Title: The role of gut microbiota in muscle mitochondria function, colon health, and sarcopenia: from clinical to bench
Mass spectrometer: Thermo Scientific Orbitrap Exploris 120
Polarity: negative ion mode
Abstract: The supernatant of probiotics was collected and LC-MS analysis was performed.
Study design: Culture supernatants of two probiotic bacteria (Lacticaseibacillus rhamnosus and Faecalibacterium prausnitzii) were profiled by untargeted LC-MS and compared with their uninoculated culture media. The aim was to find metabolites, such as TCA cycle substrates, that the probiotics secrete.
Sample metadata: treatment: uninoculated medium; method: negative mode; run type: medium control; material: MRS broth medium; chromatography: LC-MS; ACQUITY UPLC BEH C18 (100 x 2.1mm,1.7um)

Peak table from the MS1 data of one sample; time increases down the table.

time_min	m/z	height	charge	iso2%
4.02	632.1	2.3e5	1	-
4.02	472.2	2.2e5	-	-
4.02	211.0	2.1e5	-	-
4.02	380.1	1.8e5	-	-
4.02	459.1	1.7e5	-	-
4.02	595.2	1.5e5	-	-
4.02	480.2	1.1e5	-	-
4.02	511.2	1.1e5	-	-
4.02	1086.5	8.4e4	-	-
4.02	773.3	7.5e4	-	-
4.02	426.7	7.5e4	-	-
4.02	726.3	7.2e4	-	-
4.02	1046.5	5.6e4	-	-
4.02	854.4	5.5e4	-	-
4.02	148.0	5.3e4	-	-
4.02	123.1	3.9e4	-	-
4.03	387.2	1.1e6	-	-
4.03	529.2	1.0e6	1	-
4.03	202.0	9.1e5	-	-
4.03	391.1	8.8e5	-	-
4.03	886.9	6.1e5	1	-
4.03	427.1	5.3e5	-	-
4.03	586.3	4.1e5	-	-
4.03	394.2	3.7e5	-	-
4.03	417.2	2.9e5	-	-
4.03	440.1	2.6e5	-	-
4.03	898.4	2.6e5	-	-
4.03	449.2	2.6e5	-	-
4.03	554.3	2.3e5	-	-
4.03	610.3	1.9e5	1	-
4.03	789.9	1.8e5	-	-
4.03	279.1	1.8e5	-	-
4.03	790.4	1.7e5	1	-
4.03	339.0	1.6e5	-	-
4.03	745.3	1.4e5	-	-
4.03	746.3	1.3e5	-	-
4.03	471.2	1.1e5	-	-
4.03	528.2	1.1e5	-	-
4.03	516.2	1.0e5	-	-
4.03	327.2	9.5e4	-	-
4.03	697.8	9.0e4	-	-
4.03	697.3	8.6e4	-	-
4.03	356.1	6.8e4	-	-
4.03	194.0	6.7e4	-	-
4.03	632.8	6.6e4	-	-
4.03	698.3	6.6e4	-	-
4.03	400.1	6.4e4	-	-
4.03	520.7	5.1e4	-	-
4.03	639.3	4.8e4	-	-
4.04	315.1	1.3e6	-	-
4.04	244.1	9.6e5	-	-
4.04	713.8	8.0e5	1	-
4.04	714.3	7.4e5	1	-
4.04	689.3	7.3e5	1	-
4.04	649.8	7.1e5	-	-
4.04	626.3	6.3e5	-	-
4.04	774.3	3.9e5	1	-
4.04	352.1	3.8e5	-	-
4.04	521.2	3.4e5	-	-
4.04	710.8	3.0e5	1	-
4.04	424.7	2.6e5	-	-
4.04	721.3	2.6e5	-	-
4.04	721.8	2.1e5	-	-
4.04	729.9	1.9e5	1	-
4.04	273.1	1.8e5	-	-
4.04	519.2	1.5e5	-	-
4.04	531.7	1.2e5	-	-
4.04	485.2	1.2e5	-	-
4.04	759.4	1.1e5	-	-
4.04	730.3	1.1e5	-	-
4.04	425.2	1.1e5	-	-
4.04	855.2	1.0e5	-	-
4.04	579.2	9.3e4	-	-
4.04	850.4	7.9e4	-	-
4.04	525.2	6.6e4	-	-
4.04	847.4	4.7e4	-	-
4.05	260.1	1.6e6	1	-
4.05	257.1	1.0e6	-	-
4.05	357.1	8.8e5	1	22
4.05	444.2	8.1e5	-	-
4.05	300.1	7.0e5	-	-
4.05	754.3	6.5e5	1	12
4.05	242.1	6.0e5	-	-
4.05	477.2	5.0e5	-	-
4.05	229.1	5.0e5	-	-
4.05	171.0	4.5e5	-	-
4.05	186.0	4.3e5	-	-
4.05	728.3	3.3e5	1	-
4.05	711.3	2.7e5	-	-
4.05	904.4	2.7e5	1	-
4.05	303.1	2.3e5	-	-
4.05	306.1	2.1e5	-	-
4.05	852.4	2.1e5	-	-
4.05	780.3	1.7e5	-	-
4.05	707.8	1.7e5	-	-
4.05	906.4	1.7e5	-	-
4.05	564.2	1.7e5	-	-
4.05	708.3	1.7e5	-	-
4.05	398.1	1.6e5	-	-
4.05	369.0	1.5e5	-	-
4.05	580.8	1.4e5	-	-
4.05	386.7	1.3e5	-	-
4.05	372.2	8.7e4	-	-
4.05	449.6	8.6e4	-	-
4.05	734.3	8.4e4	-	-
4.05	412.2	7.8e4	-	-
4.05	737.3	4.3e4	-	-
4.06	428.2	9.6e5	-	-
4.06	388.2	8.8e5	1	-
4.06	374.2	7.8e5	-	-
4.06	416.1	6.2e5	-	-
4.06	185.1	5.8e5	-	-
4.06	286.1	5.1e5	-	-
4.06	255.2	4.5e5	-	-
4.06	559.2	3.7e5	-	-
4.06	360.1	3.3e5	-	-
4.06	284.1	3.3e5	-	-
4.06	399.1	2.6e5	-	-
4.06	670.8	2.1e5	1	-
4.06	215.1	2.0e5	-	-
4.06	565.7	1.8e5	-	-
4.06	235.0	1.8e5	-	-
4.06	405.7	1.7e5	-	-
4.06	753.3	1.6e5	-	-
4.06	874.4	1.6e5	1	-
4.06	811.4	1.4e5	-	-
4.06	812.4	1.4e5	-	-
4.06	1147.5	1.2e5	1	-
4.06	703.3	7.7e4	-	-
4.06	127.0	6.2e4	-	-
4.06	863.9	5.4e4	-	-
4.06	153.1	4.0e4	-	-
4.07	347.1	1.6e6	1	-
4.07	643.2	9.8e5	1	17
4.07	188.0	6.5e5	-	-
4.07	373.1	6.3e5	-	-
4.07	461.2	3.6e5	-	-
4.07	602.2	3.2e5	-	-
4.07	565.2	3.2e5	-	-
4.07	225.1	3.2e5	-	-
4.07	330.1	3.1e5	-	-
4.07	781.4	3.0e5	1	-
4.07	835.4	2.8e5	1	-
4.07	353.1	2.6e5	-	-
4.07	738.4	2.5e5	-	-
4.07	488.2	2.3e5	-	-
4.07	413.1	2.2e5	-	-
4.07	739.3	2.0e5	1	-
4.07	144.0	1.9e5	-	-
4.07	669.3	1.8e5	-	-
4.07	289.1	1.7e5	-	-
4.07	329.1	1.5e5	-	-
4.07	481.2	1.3e5	-	-
4.07	184.1	1.3e5	-	-
4.07	739.9	1.2e5	-	-
4.07	438.6	1.1e5	-	-
4.07	605.2	9.6e4	-	-
4.07	448.2	8.7e4	-	-
4.07	547.2	7.6e4	-	-
4.07	747.3	5.2e4	-	-
4.08	392.1	6.4e5	-	-
4.08	336.1	6.0e5	-	-
4.08	414.1	5.6e5	-	-
4.08	332.1	2.9e5	-	-
4.08	439.1	2.7e5	-	-
4.08	526.3	2.4e5	-	-
4.08	340.1	2.4e5	-	-
4.08	210.1	2.2e5	1	-
4.08	533.2	1.9e5	-	-
4.08	378.1	1.5e5	-	-
4.08	741.2	1.2e5	-	-
4.08	281.2	1.2e5	-	-
4.08	594.3	1.2e5	-	-
4.08	920.4	1.2e5	-	-
4.08	492.2	1.2e5	-	-
4.08	251.1	9.0e4	-	-
4.08	870.4	7.2e4	-	-
4.08	486.2	6.7e4	-	-
4.08	561.2	6.0e4	-	-
4.09	630.3	6.0e5	1	24
4.09	676.3	5.9e5	1	13
4.09	420.7	3.8e5	-	-
4.09	438.1	3.7e5	-	-
4.09	313.1	2.0e5	-	-
4.09	501.2	2.0e5	-	-
4.09	421.2	1.3e5	-	-
4.09	469.6	1.1e5	-	-
4.09	877.2	1.0e5	-	-
4.09	842.4	9.7e4	-	-
4.09	653.3	6.8e4	-	-
4.09	736.3	4.9e4	-	-
4.11	216.9	1.0e6	-	-
4.11	174.9	9.8e5	-	-
4.11	573.2	3.9e5	-	-
4.11	462.2	2.9e5	1	-
4.11	796.3	2.8e5	1	-
4.11	771.8	2.6e5	-	-
4.11	256.1	2.3e5	-	-
4.11	800.3	2.3e5	1	-
4.11	397.7	1.4e5	-	-
